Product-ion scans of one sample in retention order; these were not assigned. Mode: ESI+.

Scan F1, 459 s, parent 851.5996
262.040	2
285.224	3
345.197	2
629.492	2
743.834	3
746.863	2
792.457	2
829.242	3
849.486	5
851.600	100

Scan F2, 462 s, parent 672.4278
251.125	6
272.104	5
273.072	5
377.226	5
479.711	6
558.837	5
663.872	5
669.420	6
670.928	5
672.431	100

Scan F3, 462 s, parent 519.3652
218.009	6
247.111	5
334.865	6
337.163	7
372.717	5
377.184	11
378.152	6
483.783	5
517.349	7
519.362	100

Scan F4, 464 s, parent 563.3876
253.911	10
285.859	16
402.660	11
403.453	11
415.241	9
433.733	13
459.270	13
501.782	12
545.428	10
563.388	100

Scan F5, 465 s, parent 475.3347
284.890	6
293.126	7
295.039	6
345.079	8
385.251	7
413.723	6
431.929	8
472.317	8
473.342	7
475.335	100

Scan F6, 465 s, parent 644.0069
498.788	8
580.748	7
610.193	9
621.139	7
640.385	8
641.425	100
641.641	7
641.932	78
642.433	32
643.998	10

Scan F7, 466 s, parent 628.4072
323.828	3
398.691	2
442.888	2
580.318	2
582.947	2
584.068	3
588.300	3
624.422	3
625.914	3
628.406	100

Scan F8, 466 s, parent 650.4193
285.073	16
430.182	15
455.058	14
582.716	15
601.125	15
605.415	17
646.932	16
647.425	21
648.442	35
650.411	100

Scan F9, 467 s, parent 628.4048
159.119	13
323.874	19
331.200	13
491.313	12
522.730	14
535.768	11
562.777	19
625.152	14
626.584	12
628.403	100

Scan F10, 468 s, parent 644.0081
219.159	4
471.758	4
598.378	5
601.641	4
606.378	8
606.900	10
640.414	5
641.432	100
641.928	81
642.437	23

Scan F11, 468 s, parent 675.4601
420.271	5
503.998	6
554.734	5
575.503	8
606.404	5
641.412	14
651.366	5
672.421	5
672.969	6
675.460	100

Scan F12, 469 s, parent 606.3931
281.062	3
389.819	3
396.188	3
426.883	3
449.716	3
515.324	3
531.350	3
574.375	4
603.428	4
606.394	100

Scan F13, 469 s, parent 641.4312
217.134	7
289.037	7
383.326	7
509.753	7
516.772	10
571.750	7
634.411	8
636.629	7
638.420	13
641.431	100

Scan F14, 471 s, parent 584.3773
267.069	2
279.078	2
281.907	2
415.280	2
426.514	2
459.830	3
520.774	2
555.076	2
581.361	4
584.376	100

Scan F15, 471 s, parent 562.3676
233.056	2
286.043	2
323.175	2
344.160	2
426.817	2
537.850	2
542.280	2
559.377	4
559.517	2
562.364	100

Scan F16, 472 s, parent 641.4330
251.014	35
331.142	44
380.287	38
543.349	39
557.768	38
558.750	100
568.280	53
606.875	42
619.313	57
638.412	60

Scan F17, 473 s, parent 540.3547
328.884	2
377.198	1
382.154	2
414.800	2
437.178	1
441.792	2
474.254	2
507.266	2
537.850	2
540.352	100

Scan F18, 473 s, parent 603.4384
192.955	21
222.902	16
285.127	17
370.873	17
384.063	18
427.212	17
521.798	25
577.343	18
601.432	17
603.440	100

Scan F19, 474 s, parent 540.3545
214.120	1
293.891	1
330.087	1
371.119	1
385.701	1
449.270	1
501.340	1
515.787	1
537.525	1
540.353	100

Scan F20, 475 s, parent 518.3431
295.149	2
316.143	3
328.156	2
338.831	2
364.067	2
408.334	2
412.505	2
515.384	19
516.394	9
518.337	100

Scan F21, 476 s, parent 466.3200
179.080	66
246.870	95
273.104	95
292.952	71
342.832	100
350.929	74
351.252	76
374.800	68
438.766	92
463.298	100

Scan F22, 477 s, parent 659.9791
155.100	37
343.198	39
380.113	34
468.786	34
514.745	37
563.470	43
626.329	45
656.419	36
657.416	39
658.351	100

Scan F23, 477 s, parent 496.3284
198.008	1
340.723	2
346.252	1
384.825	1
394.236	1
416.255	1
455.820	2
471.301	1
493.435	1
496.328	100

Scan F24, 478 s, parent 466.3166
231.095	5
268.164	4
277.217	4
293.214	5
319.188	4
384.788	4
394.173	4
448.271	4
463.803	4
466.315	100

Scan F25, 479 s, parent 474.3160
183.112	3
218.932	3
220.198	3
262.123	3
313.219	3
362.196	3
448.784	3
471.361	48
472.361	22
474.314	100

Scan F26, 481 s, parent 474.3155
269.188	2
294.197	3
313.214	2
325.195	2
370.284	2
455.153	2
471.066	2
471.349	8
472.384	3
474.314	100

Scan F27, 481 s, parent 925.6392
194.970	4
295.028	3
301.214	3
596.741	3
646.105	3
716.601	4
722.415	3
778.568	3
921.618	3
925.636	100

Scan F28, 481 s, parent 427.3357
226.908	4
295.193	5
297.915	6
320.910	4
360.844	11
363.848	4
364.858	6
424.382	6
424.415	7
427.338	100

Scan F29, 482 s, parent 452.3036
315.157	7
352.879	6
369.156	7
396.746	7
405.197	8
405.376	7
440.209	9
449.307	7
449.798	7
452.302	100

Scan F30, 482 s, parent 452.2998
236.132	3
262.123	3
280.069	3
337.799	4
346.252	2
350.828	3
413.290	3
419.761	4
449.789	4
452.299	100

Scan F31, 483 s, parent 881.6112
393.123	2
504.986	2
540.337	1
553.320	2
616.318	2
742.635	2
778.799	2
810.079	2
879.627	2
881.608	100

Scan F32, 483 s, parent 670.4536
333.920	4
353.190	5
409.068	4
474.573	4
505.788	4
530.719	5
607.126	5
622.026	6
646.624	4
670.452	100

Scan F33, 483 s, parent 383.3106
265.176	29
313.293	7
316.868	21
318.846	13
335.857	11
341.146	18
383.309	100

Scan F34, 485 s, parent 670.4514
272.041	4
287.089	4
441.280	4
449.310	4
502.804	5
513.878	6
549.518	5
622.030	8
668.116	4
670.449	100

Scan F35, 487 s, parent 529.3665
304.142	16
371.242	16
426.778	16
470.222	20
495.320	19
495.859	15
496.342	15
500.213	17
518.338	17
529.370	100

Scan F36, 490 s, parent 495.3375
247.090	4
316.846	4
347.308	5
383.838	4
390.851	5
440.677	4
447.286	4
458.792	4
493.350	5
495.336	100

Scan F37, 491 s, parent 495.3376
152.113	3
317.856	2
364.833	3
382.826	4
425.370	3
427.305	3
430.843	4
446.329	3
455.132	3
495.338	100

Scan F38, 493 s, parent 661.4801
452.912	1
558.762	1
584.359	1
586.429	1
607.770	1
612.131	1
639.656	1
653.499	1
659.401	2
661.483	100

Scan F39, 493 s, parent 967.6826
243.089	3
371.119	3
577.511	3
620.884	3
808.470	3
858.238	3
890.051	3
906.213	4
940.088	3
967.682	100

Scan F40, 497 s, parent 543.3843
233.085	7
276.104	8
365.881	7
396.454	10
429.416	10
460.808	7
473.185	7
473.338	8
480.773	10
543.385	100

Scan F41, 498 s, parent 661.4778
383.201	12
464.778	11
481.332	14
510.775	11
618.409	12
620.725	13
644.604	12
658.458	12
659.456	42
661.475	100

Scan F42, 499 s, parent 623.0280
331.960	32
393.977	32
455.987	21
475.989	32
477.986	25
540.000	80
558.016	26
619.465	30
621.437	21
623.031	100

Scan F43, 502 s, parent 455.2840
301.889	17
314.852	12
315.152	31
329.150	18
349.295	9
357.251	12
372.249	12
385.188	11
413.258	9
453.314	100

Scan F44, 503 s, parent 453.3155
240.917	5
287.803	5
301.133	13
311.299	5
329.173	7
336.184	7
413.282	13
413.671	2
450.988	3
453.314	100

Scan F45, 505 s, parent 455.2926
227.052	43
299.800	36
316.168	36
322.854	43
351.993	38
352.926	64
398.844	54
413.260	64
452.310	36
453.301	100

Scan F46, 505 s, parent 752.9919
257.131	12
315.984	14
480.312	12
577.504	45
578.515	13
579.519	15
586.523	17
718.103	12
751.029	16
752.988	100

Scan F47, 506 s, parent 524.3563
215.175	1
322.053	1
342.844	2
382.291	1
420.833	1
460.774	1
509.379	2
521.407	2
522.489	2
524.356	100

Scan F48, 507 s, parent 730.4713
395.161	6
579.290	6
582.732	6
675.899	6
720.959	6
726.825	7
727.500	7
728.489	52
728.785	6
730.476	100

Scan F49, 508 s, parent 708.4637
184.885	4
331.165	4
441.293	4
512.304	4
549.264	3
613.443	5
615.891	3
706.501	4
706.932	4
708.463	100

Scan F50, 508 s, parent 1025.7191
300.672	7
368.189	5
391.053	5
446.194	5
469.297	5
493.435	5
605.482	5
743.556	6
876.713	7
1025.723	100

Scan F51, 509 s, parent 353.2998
221.799	6
240.927	13
313.246	15
316.177	10
320.864	13
332.303	17
353.304	100

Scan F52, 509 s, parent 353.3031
222.902	9
223.922	11
240.914	15
241.115	14
276.877	16
315.150	18
320.853	16
348.878	18
350.368	12
353.301	100

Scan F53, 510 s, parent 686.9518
509.221	4
587.496	4
622.283	5
641.980	5
643.515	4
683.408	5
684.447	10
684.953	8
685.440	6
686.950	100

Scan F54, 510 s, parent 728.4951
341.064	8
345.837	6
463.446	6
638.528	7
676.728	8
720.411	8
725.485	13
725.826	14
726.159	16
728.495	100

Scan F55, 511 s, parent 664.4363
294.985	3
538.308	3
594.874	3
622.023	4
658.642	4
661.544	6
661.920	6
662.449	4
662.936	9
664.432	100

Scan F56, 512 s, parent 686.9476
224.103	7
388.101	6
497.294	9
620.741	7
662.050	10
682.961	11
683.438	9
684.446	18
684.637	8
686.945	100

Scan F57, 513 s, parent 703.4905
404.824	8
419.226	8
522.351	9
523.474	8
563.367	10
563.491	9
570.714	8
609.500	7
700.445	8
703.487	100

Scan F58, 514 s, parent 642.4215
251.176	2
366.280	2
387.694	2
434.463	2
443.787	2
532.629	2
640.028	3
640.404	8
640.904	4
642.420	100

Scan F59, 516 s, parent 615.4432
331.173	3
372.212	3
438.258	3
534.367	2
606.419	3
612.426	3
612.640	2
613.246	3
613.429	2
615.441	100

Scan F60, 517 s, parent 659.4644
225.106	68
261.071	60
265.135	57
389.265	74
536.757	70
620.408	70
621.402	87
625.531	64
655.473	64
657.432	100

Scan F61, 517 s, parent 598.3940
201.088	1
312.316	2
458.792	1
459.275	2
542.903	2
556.519	1
594.361	2
596.223	1
596.628	3
598.396	100

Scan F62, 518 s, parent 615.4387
325.287	7
422.823	10
498.788	5
519.224	6
549.159	5
551.253	5
612.165	11
612.369	7
612.577	6
615.439	100

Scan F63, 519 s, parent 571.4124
135.924	3
278.896	4
291.198	2
440.758	3
442.767	2
551.852	3
553.545	2
560.994	2
569.358	3
571.414	100

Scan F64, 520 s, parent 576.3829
175.144	1
322.877	2
326.104	1
359.375	1
469.310	1
513.531	1
572.413	1
573.420	4
574.418	3
576.381	100

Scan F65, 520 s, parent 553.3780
281.960	2
300.352	3
465.245	2
488.308	2
550.490	4
550.633	12
550.850	3
551.631	10
551.860	3
553.379	100

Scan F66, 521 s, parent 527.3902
194.116	2
200.925	2
218.932	3
480.451	3
483.236	2
507.223	2
524.411	5
525.321	3
525.518	2
527.389	100

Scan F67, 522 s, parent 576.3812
222.902	2
238.154	2
291.902	2
439.193	3
475.281	3
557.271	3
573.426	3
573.856	3
574.339	3
576.380	100

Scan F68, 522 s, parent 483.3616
259.087	4
329.219	4
401.088	3
420.820	9
441.296	22
442.322	4
463.254	3
480.319	6
481.302	3
483.361	100

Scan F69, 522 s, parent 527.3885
222.902	11
275.056	8
322.842	10
485.340	9
506.391	9
507.697	9
524.369	13
525.196	7
525.313	16
527.385	100

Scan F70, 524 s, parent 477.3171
222.912	13
251.044	20
253.079	14
301.148	13
330.261	13
352.160	16
365.194	33
397.178	13
475.423	15
477.319	100

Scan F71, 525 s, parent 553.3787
303.309	1
382.702	1
442.740	1
505.330	1
550.274	1
550.620	10
551.383	1
551.499	2
551.629	9
553.380	100

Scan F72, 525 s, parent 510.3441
206.091	1
250.146	2
278.907	1
279.237	2
308.180	1
337.131	1
372.877	1
491.228	2
507.345	2
510.341	100

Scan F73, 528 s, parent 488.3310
233.115	2
324.930	2
329.254	2
376.307	1
391.292	2
412.039	1
471.260	1
485.351	2
486.501	3
488.331	100

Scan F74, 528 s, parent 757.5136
194.116	2
215.157	2
434.849	2
477.299	2
525.839	2
559.380	2
581.393	2
679.450	2
753.826	2
757.514	100

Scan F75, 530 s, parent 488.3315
240.917	7
241.907	6
312.864	7
342.840	9
362.863	8
376.876	9
382.840	7
485.253	10
486.491	8
488.331	100

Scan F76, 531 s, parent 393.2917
148.922	17
149.018	100
150.021	22
151.030	28
152.964	10
222.912	31
260.145	16
335.215	12
359.193	14
391.273	28

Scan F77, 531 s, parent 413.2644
222.893	2
243.079	2
248.023	2
301.140	26
302.138	4
302.820	2
303.139	3
376.987	2
411.349	5
413.264	100

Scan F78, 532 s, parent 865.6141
413.258	2
474.343	2
475.355	1
477.330	2
663.412	1
794.490	2
820.600	1
849.409	1
857.697	1
865.616	100

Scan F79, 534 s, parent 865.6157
392.277	4
413.254	7
473.332	4
556.805	5
699.452	4
727.721	4
760.864	5
810.533	4
863.573	5
865.616	100

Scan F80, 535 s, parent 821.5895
579.950	1
584.795	1
669.402	1
701.798	1
713.924	1
817.904	1
818.148	2
818.790	1
819.519	1
821.593	100

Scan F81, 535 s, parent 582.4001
364.825	1
382.830	1
400.839	1
458.805	1
539.744	1
576.306	1
580.067	1
580.375	2
580.577	1
582.400	100

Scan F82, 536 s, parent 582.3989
155.060	1
416.177	1
444.701	1
450.817	2
520.776	1
564.866	1
580.272	1
580.397	1
580.580	1
582.398	100

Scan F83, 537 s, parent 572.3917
248.125	37
400.246	47
420.820	45
421.260	37
442.792	55
569.404	63
569.583	100
570.392	59
570.603	65
572.391	71

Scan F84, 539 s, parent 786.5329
184.070	6
613.465	4
685.212	4
767.773	3
769.503	4
773.826	4
783.130	4
783.535	6
784.536	7
786.535	100

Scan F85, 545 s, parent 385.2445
160.993	5
251.115	3
273.119	75
274.124	12
275.126	8
278.896	3
341.370	4
385.244	100

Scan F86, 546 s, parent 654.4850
246.149	5
371.106	5
401.330	5
491.695	5
542.309	7
632.919	6
652.436	11
652.625	11
652.921	6
654.484	100

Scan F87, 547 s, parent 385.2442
269.240	14
273.124	55
274.110	17
275.119	11
281.746	9
282.871	13
315.123	10
367.175	8
383.262	12
385.247	100

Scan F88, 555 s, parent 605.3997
189.052	8
207.068	11
225.077	17
433.252	8
441.309	6
493.278	7
545.376	11
602.480	8
603.473	7
605.398	100

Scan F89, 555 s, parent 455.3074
184.885	14
189.008	26
238.883	16
273.135	26
304.865	14
315.167	31
318.095	18
329.173	15
413.260	34
455.311	100

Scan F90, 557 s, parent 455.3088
175.009	3
248.184	3
252.947	3
278.905	3
299.094	4
305.177	4
315.161	7
329.183	6
453.363	7
455.308	100

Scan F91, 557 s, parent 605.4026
161.055	6
225.077	13
374.331	7
433.259	12
490.304	10
493.261	9
545.375	11
602.435	28
603.454	19
605.402	100

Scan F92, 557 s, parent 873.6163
315.159	7
316.165	5
441.294	65
442.296	27
455.309	100
456.312	43
457.316	6
871.612	11

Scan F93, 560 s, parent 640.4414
305.166	1
370.713	1
537.333	1
624.989	1
629.587	1
637.559	1
638.171	1
638.425	1
638.646	2
640.441	100

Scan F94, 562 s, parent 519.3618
186.118	4
240.086	5
322.872	5
407.242	17
445.286	4
459.359	4
476.352	5
477.314	4
517.371	11
519.365	100

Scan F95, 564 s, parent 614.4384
390.184	12
473.338	9
502.310	39
503.307	9
597.894	9
611.442	12
611.897	9
612.154	11
612.608	9
614.436	100

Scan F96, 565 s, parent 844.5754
427.278	3
726.309	3
785.824	3
840.656	3
840.830	4
841.599	9
842.593	7
842.889	5
843.025	3
844.578	100

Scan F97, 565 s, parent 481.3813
229.151	5
278.875	5
287.122	4
315.155	8
375.244	5
441.298	44
442.300	8
479.317	7
479.477	6
481.383	100

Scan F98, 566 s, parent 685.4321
384.275	34
403.299	32
455.308	29
496.328	32
592.079	36
625.515	37
641.449	42
665.318	31
681.496	37
683.576	100

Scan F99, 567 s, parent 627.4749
350.714	3
371.232	11
455.298	4
589.476	3
623.922	3
624.030	3
624.621	4
625.441	11
625.909	8
627.477	100

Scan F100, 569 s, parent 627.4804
219.942	4
313.196	4
350.189	4
371.243	9
455.309	5
519.616	3
521.405	3
624.628	5
625.465	17
627.478	100

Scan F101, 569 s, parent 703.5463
281.286	11
310.130	11
402.289	14
405.081	11
669.457	12
699.490	16
699.542	18
700.575	32
701.554	28
703.542	100

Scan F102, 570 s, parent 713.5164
183.069	2
345.813	3
467.668	2
630.419	3
647.411	2
709.572	3
709.985	2
710.497	4
711.598	4
713.513	100

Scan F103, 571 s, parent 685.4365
395.909	20
469.324	25
620.344	27
678.454	22
681.600	20
682.477	27
682.688	23
683.111	21
683.532	49
685.442	100

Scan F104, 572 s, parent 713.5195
334.818	13
467.282	12
501.305	16
600.188	11
636.419	13
695.462	12
710.496	18
711.029	23
711.584	39
713.517	100

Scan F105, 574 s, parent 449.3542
273.124	12
317.243	15
361.274	16
391.315	11
445.360	11
445.454	14
446.235	13
446.359	13
447.285	25
449.357	100

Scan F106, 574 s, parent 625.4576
578.528	3
603.769	3
622.024	9
622.608	4
622.787	4
623.023	5
623.441	4
623.605	5
623.736	7
625.464	100

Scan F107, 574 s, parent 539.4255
255.160	14
309.120	4
406.262	5
497.365	4
499.271	6
535.483	4
536.517	10
536.560	6
537.253	7
539.425	100

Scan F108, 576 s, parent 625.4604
189.133	8
491.115	5
590.048	6
608.430	6
622.031	17
622.666	7
623.012	10
623.566	12
623.738	20
625.459	100

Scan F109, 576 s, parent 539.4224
192.167	5
230.146	4
255.159	10
470.291	5
471.340	6
507.395	5
511.380	4
524.422	5
537.536	6
539.426	100

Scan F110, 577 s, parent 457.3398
229.112	4
311.276	4
315.168	4
329.143	4
345.226	11
416.307	5
454.256	5
454.381	4
455.290	15
457.338	100

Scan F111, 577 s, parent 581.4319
150.125	15
151.136	2
201.061	2
273.177	3
433.427	3
551.238	3
566.564	3
578.585	3
579.407	5
581.437	100

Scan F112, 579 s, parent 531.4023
219.225	24
256.957	29
283.246	23
360.850	20
480.968	26
485.335	19
527.553	36
528.534	100
529.404	42
529.551	93

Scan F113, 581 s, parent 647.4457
218.941	5
535.317	21
536.342	6
537.341	6
609.516	6
644.469	13
644.573	8
644.962	21
645.486	24
647.445	100

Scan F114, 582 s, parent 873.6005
809.716	2
829.462	2
841.235	3
846.865	2
869.639	4
870.639	4
871.269	3
871.667	4
872.081	2
873.596	100

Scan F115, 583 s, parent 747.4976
251.089	22
269.098	17
687.471	21
709.384	20
744.547	30
744.846	56
745.178	63
745.521	61
745.836	48
747.497	100

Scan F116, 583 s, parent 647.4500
269.136	12
423.203	22
461.239	12
477.335	13
491.341	13
535.332	14
628.452	13
644.465	24
645.507	58
647.451	100

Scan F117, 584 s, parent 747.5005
251.092	25
572.391	15
688.473	13
743.569	13
744.546	50
744.840	31
745.175	48
745.529	57
745.844	33
747.499	100

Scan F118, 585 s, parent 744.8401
251.095	35
269.101	16
308.152	15
459.816	14
572.394	15
684.527	16
741.605	39
742.532	28
742.992	19
744.845	100

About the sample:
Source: Cyanobacteria
Instrument: microTOF LC
Preparation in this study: Crude extracts and 75% and 100% MeOH fractions after C8 chromatography; analysed by LC-MS on a microTOF LC instrument.
Setting: freshwater
Material: culture extract
Method: microTOF LC
Title: Freshwater Cyanobacteria Crudes and Fractions University of Hawaii at Manoa
Tags: Freshwater Cyanobacteria
